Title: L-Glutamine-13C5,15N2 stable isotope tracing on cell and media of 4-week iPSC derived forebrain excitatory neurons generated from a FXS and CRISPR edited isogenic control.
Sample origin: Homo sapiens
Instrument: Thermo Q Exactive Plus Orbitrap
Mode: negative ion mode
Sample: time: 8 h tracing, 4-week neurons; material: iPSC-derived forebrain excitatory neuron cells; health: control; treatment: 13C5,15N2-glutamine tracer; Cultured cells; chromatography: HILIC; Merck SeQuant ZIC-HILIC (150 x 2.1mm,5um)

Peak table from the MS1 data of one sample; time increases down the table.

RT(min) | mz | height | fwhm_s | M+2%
6.34 | 328.046 | 3.8e5 | 4 | -
6.34 | 475.191 | 2.2e5 | 4 | -
6.34 | 376.153 | 7.8e4 | 12 | -
6.34 | 237.079 | 5.8e4 | 5 | -
6.36 | 116.074 | 3.2e5 | 6 | 25
6.36 | 173.957 | 2.2e5 | 26 | -
6.36 | 116.063 | 1.8e5 | 11 | -
6.36 | 96.044 | 7.9e4 | 30 | -
6.36 | 352.065 | 4.1e5 | 14 | -
6.38 | 186.113 | 3.6e5 | 24 | -
6.38 | 325.185 | 3.4e5 | 68 | -
6.38 | 339.200 | 1.5e5 | 62 | -
6.38 | 156.063 | 9.8e4 | 11 | -
6.38 | 276.109 | 9.7e4 | 14 | -
6.38 | 262.029 | 8.9e4 | 11 | -
6.38 | 142.981 | 8.0e4 | 34 | -
6.38 | 374.046 | 7.8e4 | 10 | -
6.38 | 130.091 | 7.2e4 | 22 | -
6.38 | 235.953 | 6.2e4 | 27 | -
6.38 | 185.118 | 6.2e4 | 29 | -
6.38 | 214.054 | 6.1e4 | 6 | -
6.38 | 185.027 | 5.9e4 | 23 | -
6.38 | 264.101 | 5.9e4 | 4 | -
6.40 | 255.133 | 3.2e5 | 12 | -
6.40 | 235.121 | 2.8e5 | 53 | -
6.40 | 208.934 | 1.4e5 | 17 | -
6.40 | 134.972 | 8.2e4 | 13 | -
6.40 | 194.939 | 8.1e4 | 27 | -
6.40 | 174.062 | 7.8e4 | 13 | -
6.40 | 310.902 | 6.0e4 | 9 | -
6.40 | 142.086 | 6.0e4 | 32 | -
6.43 | 106.980 | 4.4e5 | 52 | -
6.43 | 220.083 | 2.7e5 | 15 | -
6.43 | 121.087 | 2.4e5 | 14 | -
6.43 | 174.954 | 1.5e5 | 30 | -
6.43 | 290.037 | 1.4e5 | 13 | -
6.43 | 187.097 | 9.8e4 | 53 | -
6.43 | 194.905 | 9.7e4 | 55 | -
6.45 | 116.075 | 3.3e5 | 10 | -
6.45 | 124.970 | 2.0e5 | 50 | -
